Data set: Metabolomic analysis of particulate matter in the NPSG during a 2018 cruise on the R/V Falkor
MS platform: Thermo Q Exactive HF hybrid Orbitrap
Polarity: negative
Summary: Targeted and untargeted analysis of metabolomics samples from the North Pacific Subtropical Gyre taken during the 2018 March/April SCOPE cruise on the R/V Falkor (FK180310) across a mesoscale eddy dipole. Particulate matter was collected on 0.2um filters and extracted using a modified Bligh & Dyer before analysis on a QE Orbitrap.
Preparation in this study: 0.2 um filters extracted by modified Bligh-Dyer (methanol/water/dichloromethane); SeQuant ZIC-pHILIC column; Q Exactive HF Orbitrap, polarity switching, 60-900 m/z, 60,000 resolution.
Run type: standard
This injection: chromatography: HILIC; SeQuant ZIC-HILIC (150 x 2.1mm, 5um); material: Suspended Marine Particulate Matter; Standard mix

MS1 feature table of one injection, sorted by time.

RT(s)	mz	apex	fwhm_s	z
122	157.051	4.4e5	14	-
122	201.113	2.8e5	12	-
122	93.008	2.1e5	17	-
122	95.024	1.9e5	13	-
122	134.071	1.8e5	28	-
122	121.040	1.5e5	13	-
122	108.019	1.4e5	6	-
122	135.055	1.4e5	12	-
122	146.024	1.3e5	39	-
123	134.035	3.7e5	5	-
123	150.066	3.2e5	6	-
123	217.071	2.9e5	8	-
123	198.078	1.7e5	14	-
123	185.154	1.2e5	36	-
123	135.067	9.3e4	6	-
123	213.113	1.9e5	14	-
124	136.051	4.0e5	16	-
124	107.043	3.5e5	17	-
124	108.056	1.7e5	12	-
124	112.984	1.5e5	20	-
125	241.108	1.6e5	9	-
125	105.935	1.6e5	17	-
125	229.144	1.5e5	9	-
125	227.201	1.1e5	5	-
126	239.140	1.2e5	27	-
127	61.002	3.2e5	5	-
127	61.027	2.4e5	26	-
127	136.076	1.3e5	11	-
127	113.060	1.2e5	7	-
127	284.006	1.2e5	5	-
127	315.145	1.0e5	26	-
127	257.140	9.3e4	18	-
128	140.968	4.3e5	7	-
128	66.009	3.2e5	11	-
128	111.019	1.4e5	42	-
128	96.008	1.2e5	22	-
128	227.128	1.1e5	8	-
128	124.998	7.6e4	10	-
129	123.044	1.2e5	8	-
129	331.176	1.0e5	8	-
129	225.089	8.3e4	5	-
130	215.092	4.7e5	23	-
130	191.071	3.2e5	5	-
130	171.102	2.3e5	6	-
130	187.097	1.8e5	25	-
130	307.140	1.6e5	25	-
131	289.129	4.9e5	11	-
131	87.008	4.6e5	9	-
131	259.119	4.4e5	127	-
131	73.028	4.3e5	5	-
131	185.081	3.1e5	7	-
131	159.066	3.1e5	15	-
131	291.145	3.0e5	4	-
131	331.109	2.0e5	5	-
131	303.145	1.2e5	16	-
131	133.040	8.3e4	5	-
132	237.124	5.1e5	18	-
132	201.076	4.4e5	5	-
132	335.171	3.0e5	5	-
132	275.114	2.8e5	22	-
132	245.103	2.8e5	5	-
132	273.135	2.8e5	22	-
132	243.124	2.7e5	18	-
132	219.123	2.4e5	5	-
132	269.067	1.7e5	5	-
132	229.071	1.7e5	4	-
132	157.086	1.6e5	5	-
132	229.108	1.5e5	24	-
132	227.092	1.3e5	12	-
132	263.114	1.2e5	23	-
132	89.023	1.1e5	14	-
132	373.187	1.0e5	9	-
133	203.092	3.1e5	26	-
133	363.099	2.6e5	5	-
133	83.013	1.4e5	14	-
133	127.075	1.2e5	10	-
133	305.125	1.1e5	22	-
134	329.160	9.6e4	9	-
134	117.055	9.4e4	15	-
134	195.905	8.8e4	5	-
134	199.061	7.6e4	9	-
136	205.127	4.8e5	24	-
136	275.150	1.2e5	13	-
136	170.996	1.1e5	11	-
136	180.957	7.1e4	5	-
138	143.070	2.5e5	23	-
138	113.060	9.9e4	6	-
139	173.082	2.3e5	12	-
139	202.959	1.6e5	8	-
139	133.040	1.5e5	14	-
139	61.005	1.3e5	15	-
141	157.051	3.5e5	10	-
141	133.984	2.4e5	26	-
141	190.974	2.1e5	30	-
141	155.999	1.3e5	36	-
141	171.138	1.2e5	6	-
141	128.034	1.0e5	21	-
141	135.055	7.8e4	9	-
142	134.981	3.1e5	24	-
142	60.967	2.5e5	8	-
